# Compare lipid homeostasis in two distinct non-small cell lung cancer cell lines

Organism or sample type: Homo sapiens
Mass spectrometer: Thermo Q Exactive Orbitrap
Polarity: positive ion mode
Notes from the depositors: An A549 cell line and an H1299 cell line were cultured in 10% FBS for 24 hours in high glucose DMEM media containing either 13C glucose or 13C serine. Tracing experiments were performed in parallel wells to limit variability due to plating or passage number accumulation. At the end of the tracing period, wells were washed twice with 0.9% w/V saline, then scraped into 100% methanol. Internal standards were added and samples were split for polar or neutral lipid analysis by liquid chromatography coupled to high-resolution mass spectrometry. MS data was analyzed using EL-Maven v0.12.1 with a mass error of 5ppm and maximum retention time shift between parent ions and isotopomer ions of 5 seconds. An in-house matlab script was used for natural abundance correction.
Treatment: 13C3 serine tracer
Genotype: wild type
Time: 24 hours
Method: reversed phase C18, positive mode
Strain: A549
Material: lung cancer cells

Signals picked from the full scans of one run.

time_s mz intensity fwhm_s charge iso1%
798 975.6625 2.1e5 3 - -
799 801.6837 2.1e6 7 1 55
799 1012.7268 1.1e6 7 1 59
799 602.4884 6.7e5 95 - -
799 990.7434 6.4e5 6 1 69
799 972.7347 5.2e5 5 1 74
799 827.6301 4.4e5 8 - -
799 215.1792 4.1e5 25 - -
799 648.6273 3.9e5 7 - -
799 271.2416 3.8e5 22 - -
799 771.6383 3.5e5 5 - -
799 801.5585 2.9e5 9 - -
799 973.6569 2.9e5 3 - -
799 772.5832 2.7e5 14 - -
800 794.6773 2.1e6 6 1 42
800 846.6353 9.3e5 9 1 57
800 748.5822 9.3e5 9 - -
800 641.5101 5.5e5 13 - -
800 632.6237 5.4e5 4 - -
800 630.6176 3.6e5 4 - -
800 650.6351 3.6e5 5 - -
800 325.1124 2.5e5 37 - -
801 832.6620 2.5e6 7 1 76
801 823.6655 7.9e5 6 - -
801 916.6785 5.6e5 22 - -
801 878.6203 3.9e5 6 - -
801 549.4863 3.1e5 12 - -
801 889.8360 2.9e5 28 - -
801 882.6221 2.6e5 3 - -
802 768.5893 1.6e6 7 1 41
802 823.1594 4.1e5 4 1 71
802 933.6339 3.2e5 5 - -
802 762.6364 3.0e5 5 - -
802 846.5952 2.5e5 6 - -
802 757.5931 2.1e6 18 1 45
802 999.6731 6.4e5 8 1 57
802 953.5842 6.2e5 14 - -
802 426.3182 5.0e5 8 - -
802 427.3218 4.9e5 9 - -
802 1243.0071 4.6e5 4 2 138
802 708.6089 4.1e5 26 - -
802 1272.4879 3.7e5 4 2 143
802 279.1587 2.8e5 118 - -
802 1229.9987 2.6e5 3 2 103
802 576.5704 2.5e5 5 - -
803 851.6370 1.7e6 8 1 68
803 836.1682 5.7e5 5 - -
803 1650.3527 5.4e5 4 1 94
803 1244.5115 5.4e5 3 - -
803 634.6127 5.0e5 7 - -
803 636.6197 3.6e5 5 - -
803 771.5669 3.0e5 9 - -
803 866.1482 2.9e5 5 - -
803 1179.7874 2.7e5 4 - -
804 796.6656 2.0e6 6 1 61
804 600.5191 1.3e6 14 1 47
804 888.6458 1.2e6 15 - -
804 922.6503 7.8e5 9 1 42
804 698.2545 7.5e5 5 - -
804 386.2379 4.5e5 273 - -
804 605.4739 4.1e5 8 - -
804 624.5553 3.6e5 11 - -
804 637.6232 2.7e5 14 - -
804 975.6267 2.5e5 3 - -
804 911.6514 2.2e5 7 - -
804 744.6704 2.1e5 13 - -
805 812.6141 2.9e6 9 - -
805 629.5110 3.5e5 15 - -
805 955.5849 3.4e5 4 - -
805 662.6176 2.3e5 8 - -
806 919.8808 6.9e5 13 1 63
806 908.7761 6.3e5 72 - -
806 699.2549 5.6e5 5 1 62
806 913.8637 4.1e5 54 - -
806 954.5875 3.5e5 13 - -
806 666.6583 3.3e5 21 - -
806 665.5102 2.6e5 4 - -
806 978.6009 2.1e5 8 - -
806 870.5717 2.1e5 4 - -
807 939.8490 2.0e6 7 1 64
807 848.6532 1.8e6 10 1 42
807 822.6349 1.5e6 10 1 38
807 815.5530 1.3e6 41 - -
807 782.7231 8.0e5 18 1 50
807 787.6059 6.2e5 17 - -
807 889.6482 6.1e5 15 - -
807 755.5921 4.8e5 10 - -
807 951.5819 4.3e5 15 1 89
807 844.6189 3.5e5 5 - -
807 879.7429 2.6e5 7 - -
807 962.8323 2.5e5 5 - -
808 413.2658 4.1e5 235 - -
808 1011.5433 2.8e5 11 - -
808 493.4281 2.4e5 19 - -
808 673.4983 6.1e5 5 - -
809 607.4693 1.1e6 6 1 46
809 569.5131 8.3e5 6 1 47
810 828.5885 9.8e5 8 1 53
810 818.5645 8.2e5 10 1 49
810 691.5269 5.3e5 7 1 60
810 285.2420 4.5e5 8 - -
810 906.8407 2.7e5 45 - -
811 796.5826 2.8e6 9 1 59
811 686.5723 6.8e5 7 1 46
811 633.5814 6.0e5 8 1 49
811 419.3151 5.3e5 307 - -
811 850.5714 3.1e5 4 - -
811 1370.3826 2.6e5 4 - -
812 907.7733 9.7e5 98 - -
812 810.6714 8.4e5 4 - -
812 837.5344 5.9e5 35 - -
812 766.5721 5.3e5 8 - -
812 808.6635 5.3e5 4 - -
812 837.7724 4.1e5 11 - -
812 786.6822 3.8e5 3 - -
812 914.8667 3.5e5 57 - -
812 476.4018 3.0e5 81 - -
812 704.6344 2.4e5 10 - -
812 659.6033 2.4e5 3 - -
813 649.6607 1.7e6 7 1 44
813 908.8453 8.3e5 41 - -
813 854.6620 6.0e5 11 1 62
813 535.5084 3.1e5 13 - -
813 698.3674 3.0e5 9 - -
813 411.3464 2.4e5 21 - -
813 977.8327 2.4e5 40 - -
813 381.0787 2.1e5 11 - -
814 1380.9541 5.8e5 6 - -
814 878.6617 3.2e5 9 - -
814 303.2166 3.2e5 215 - -
814 937.8458 3.0e5 28 - -
814 762.5262 2.2e5 9 - -
815 800.6523 1.5e6 15 1 48
815 744.5894 1.1e6 10 1 55
815 846.6357 1.0e6 7 1 50
815 252.2866 2.5e5 4 - -
815 780.6335 2.0e5 28 - -
815 702.6221 2.2e6 284 - -
815 920.6358 1.1e6 9 1 68
815 1437.7169 1.0e6 3 - -
815 753.4246 7.2e5 6 - -
815 351.3617 6.8e5 6 - -
815 832.7110 6.2e5 4 - -
815 788.3083 6.1e5 6 - -
815 764.6750 6.1e5 10 - -
815 340.0041 5.7e5 6 - -
815 579.5807 5.5e5 7 - -
815 603.5882 4.6e5 4 - -
815 853.6909 4.0e5 4 - -
815 916.5561 4.0e5 6 1 81
815 882.5237 3.9e5 12 1 68
815 921.5143 3.8e5 8 1 88
815 423.0636 3.7e5 42 - -
815 916.8731 3.6e5 58 - -
815 876.6462 3.4e5 16 - -
815 806.3395 3.3e5 6 - -
815 739.4116 3.2e5 4 - -
815 920.8254 3.1e5 28 - -
815 750.5431 2.1e5 9 - -
816 601.4858 1.4e6 100 - -
816 861.6800 1.4e6 9 1 71
816 907.8432 1.3e6 60 - -
816 708.3716 8.8e5 6 - -
816 896.5886 8.5e5 9 1 64
816 909.8498 8.2e5 57 1 54
816 854.6949 5.8e5 6 1 66
816 602.5878 5.6e5 8 - -
816 752.6755 5.0e5 11 1 58
816 1381.9552 4.9e5 7 - -
816 642.5779 4.6e5 5 - -
816 905.8332 4.6e5 23 - -
816 737.3976 4.6e5 6 - -
816 304.2995 4.3e5 270 - -
816 881.5176 4.2e5 9 - -
816 643.5843 4.2e5 16 1 62
816 923.6056 3.5e5 16 - -
816 848.7693 2.8e5 30 - -
816 986.8861 2.4e5 43 - -
816 935.8374 2.3e5 33 1 94
816 663.6082 2.3e5 10 - -
817 691.6103 2.2e6 7 1 56
817 686.6556 1.0e6 6 1 67
817 732.5522 5.9e5 35 - -
817 553.4588 5.8e5 5 1 33
817 808.6184 5.8e5 15 - -
817 912.7986 5.8e5 39 1 57
817 657.5977 5.3e5 50 - -
817 349.2369 4.5e5 271 - -
817 844.5812 3.8e5 13 - -
817 932.7707 3.5e5 29 - -
817 786.6377 3.4e5 5 - -
817 727.6818 2.6e5 3 - -
817 247.1326 2.5e5 49 - -
817 700.6520 2.5e5 14 - -
817 662.6175 2.4e5 6 - -
817 546.4880 2.0e5 67 - -
818 802.6242 1.7e6 12 1 39
818 822.5994 1.2e6 11 1 52
818 728.6777 7.4e5 7 1 61
818 548.5034 6.0e5 7 1 53
818 924.7994 3.7e5 37 - -
818 659.5987 3.5e5 24 - -
818 928.8182 3.3e5 65 - -
818 765.6788 2.5e5 16 - -
818 834.5249 2.3e5 16 - -
818 359.3150 2.0e5 35 - -
819 820.6634 1.2e6 7 1 63
819 782.6801 5.7e5 6 1 54
819 871.6265 5.5e5 4 - -
819 914.6619 5.2e5 15 1 73
819 794.6413 4.4e5 9 1 61
819 869.6253 4.1e5 5 1 84
819 640.5919 2.7e5 16 - -
819 535.3662 2.6e5 207 - -
820 892.6791 2.0e6 12 1 65
820 595.5289 1.4e6 7 1 50
820 699.5151 6.3e5 6 1 43
820 798.6819 6.0e5 7 1 64
820 780.6710 4.0e5 5 - -
820 262.9813 3.8e5 245 - -
820 832.6213 3.7e5 9 - -
820 675.4699 3.2e5 9 - -
821 633.4848 1.7e6 6 1 41
821 801.6217 1.6e6 11 - -
821 627.5349 6.2e5 9 - -
821 311.2576 5.5e5 9 - -
821 361.2732 4.1e5 5 - -
821 575.5008 4.0e5 17 - -
821 649.5162 3.3e5 5 - -
821 663.5756 2.6e5 5 - -
821 628.6022 1.3e6 7 1 54
821 668.5947 1.2e6 6 1 51
821 623.5009 4.5e5 5 - -
821 913.6399 4.2e5 9 - -
821 965.8654 3.4e5 10 - -
821 642.4810 3.3e5 66 - -
821 924.6065 2.4e5 17 - -
822 855.6848 2.6e6 9 1 41
822 646.6141 6.3e5 6 1 47
822 630.6102 6.0e5 9 1 39
822 667.5270 4.4e5 9 - -
822 872.6505 3.4e5 11 - -
822 821.6002 2.6e5 32 - -
822 938.6572 2.1e5 13 - -
823 885.6312 2.5e5 4 - -
823 875.6517 2.4e5 43 - -
824 905.6689 3.8e5 8 1 62
824 922.6027 3.7e5 9 - -
824 848.6852 3.0e5 5 - -
825 804.5885 1.7e6 7 1 46
825 897.6434 7.6e5 8 1 46
825 881.6244 5.9e5 8 1 78
825 826.5720 4.9e5 7 1 58
825 921.6926 3.9e5 8 - -
825 946.6492 3.0e5 13 - -
825 935.6831 2.3e5 4 - -
825 640.6223 2.1e5 7 - -
826 824.6141 1.8e6 7 1 62
826 622.6037 6.4e5 6 1 37
826 846.5931 5.5e5 6 1 60
826 848.6064 4.3e5 8 - -
826 621.6004 3.1e5 6 - -
826 600.5559 2.7e5 7 - -
827 826.6246 1.6e6 7 1 50
827 620.5975 4.7e5 6 - -
827 660.5890 3.1e5 3 - -
827 807.6097 2.7e5 11 - -
827 788.6522 2.6e5 6 - -
827 964.8248 2.3e5 28 - -
827 459.2196 2.3e5 23 - -
827 342.3080 2.2e5 29 - -
827 849.6827 1.4e6 8 - -
827 910.6381 9.2e5 6 1 64
827 668.6483 8.4e5 5 - -
827 868.6489 8.4e5 3 1 30
827 932.6785 3.5e5 6 - -
827 686.5724 3.0e5 5 - -
827 691.5272 2.9e5 5 - -
827 703.5529 2.8e5 81 1 53
827 684.6110 2.7e5 22 - -
827 887.7399 2.6e5 5 - -
827 632.6241 2.3e5 4 - -
828 666.6372 9.0e5 6 1 40
828 794.6062 3.7e5 7 1 58
828 857.7124 3.1e5 12 - -
829 888.6459 2.6e5 7 - -
829 848.6530 2.0e5 14 - -
830 908.6345 8.4e5 8 1 70
830 732.5896 6.2e5 7 1 54
830 916.6790 4.9e5 10 - -
830 760.6675 4.5e5 131 - -
830 921.8914 2.9e5 13 - -
830 725.5311 2.8e5 13 - -
830 649.5171 2.1e5 4 - -
831 850.6333 1.4e6 6 1 53
831 785.6219 4.1e5 12 - -
831 621.5451 3.9e5 9 1 48
831 961.8296 3.0e5 6 - -
832 939.8492 1.9e6 7 1 62
832 876.6912 6.7e5 8 1 67
832 659.5010 4.4e5 8 1 45
832 872.6131 4.2e5 8 1 56
832 960.8684 2.5e5 23 - -
833 661.3923 2.4e6 8 1 53
833 603.5346 2.3e6 9 1 43
833 768.4692 1.3e6 8 1 71
833 773.4246 1.2e6 8 1 61
833 864.8009 8.1e5 46 - -
833 641.4787 6.5e5 48 - -
833 808.6212 5.8e5 12 1 45
833 957.8589 3.7e5 34 - -
833 789.3983 2.3e5 6 1 79
833 866.8082 2.0e5 25 - -
833 832.2410 2.8e6 5 1 79
834 667.5277 1.6e6 6 1 42
834 657.5993 5.6e5 98 - -
834 734.6041 2.7e5 10 - -
834 656.5965 2.7e5 4 - -
834 616.6039 2.1e5 10 - -
835 892.6796 2.2e6 10 - -
835 662.5708 1.1e6 6 1 50
835 605.5124 6.7e5 7 1 39
835 865.8030 4.5e5 57 - -
835 959.8660 3.5e5 43 - -
835 600.5563 3.0e5 5 - -
835 958.8620 2.5e5 27 - -
835 569.4210 2.0e5 16 - -
836 565.5192 6.8e5 8 1 38
837 915.6656 3.1e5 10 - -
837 837.7707 2.3e5 16 - -
838 763.4694 1.6e6 6 1 39
838 890.6610 9.4e5 17 - -
838 768.4249 5.9e5 6 1 44
838 441.2972 3.6e5 250 - -
838 668.6269 3.1e5 17 - -
839 841.7195 3.7e5 11 - -
840 780.5884 1.7e6 9 1 48
840 646.6135 9.8e5 6 1 55
840 686.6052 6.8e5 5 1 54
840 802.5705 6.6e5 8 1 44
840 688.6132 4.1e5 5 - -
840 869.7539 3.7e5 34 - -
840 664.6241 2.3e5 5 - -
840 445.2771 2.0e5 35 - -
840 830.6638 8.4e5 11 1 38
840 891.6645 5.0e5 17 - -
841 739.4128 1.7e6 6 1 34
841 744.3682 6.0e5 6 1 38
842 615.5800 2.0e6 7 1 39
842 776.6526 8.7e5 10 1 50
842 692.6551 4.8e5 9 1 53
842 732.6478 4.2e5 6 1 50
842 965.8655 4.0e5 9 1 87
842 693.5430 3.2e5 9 - -
842 842.7195 2.2e5 10 - -
842 809.6250 2.2e5 6 - -
843 688.5870 3.2e5 9 1 48
843 798.6371 2.7e5 9 - -
843 876.6511 2.1e5 10 - -
844 632.6338 1.0e6 6 - -
844 652.6500 9.1e5 7 1 42
844 820.7394 8.7e5 37 1 63
844 650.6447 4.6e5 6 - -
844 651.6481 4.5e5 6 - -
844 894.6431 3.9e5 6 - -
844 531.4615 2.4e5 36 - -
845 634.6404 1.8e6 6 1 39
845 760.6184 9.9e5 15 1 47
845 918.6944 9.5e5 11 - -
845 633.6371 6.9e5 6 - -
845 626.5716 5.0e5 10 1 59
845 873.7529 3.0e5 7 - -
845 851.6549 2.2e5 3 - -
845 753.6796 2.0e5 7 - -
845 864.6903 2.0e5 3 - -
846 803.7011 1.5e6 7 1 66
846 800.6527 1.2e6 8 1 45
846 631.5270 7.1e5 9 1 46
846 850.6630 2.7e5 6 - -
847 661.5891 1.2e6 26 1 51
847 825.6914 6.5e5 13 - -
847 591.5342 4.2e5 10 1 45
847 822.6352 4.0e5 10 1 38
847 1015.5593 3.0e5 11 - -
848 862.7019 9.4e5 6 - -
848 773.2741 5.0e5 5 1 71
848 878.6613 4.8e5 15 1 64
848 860.6981 4.6e5 8 - -
848 772.2728 4.4e5 7 - -
848 261.0877 4.2e5 296 - -
848 861.7013 4.1e5 5 - -
848 832.6205 3.2e5 10 - -
848 854.6951 3.1e5 5 - -
848 516.2082 3.0e5 254 - -
848 964.9118 2.9e5 169 - -
848 1399.8867 2.6e5 10 - -
848 935.6497 2.5e5 9 - -
848 977.6417 2.1e5 8 - -
849 898.6470 2.5e6 9 1 67
849 856.6757 1.3e6 8 1 49
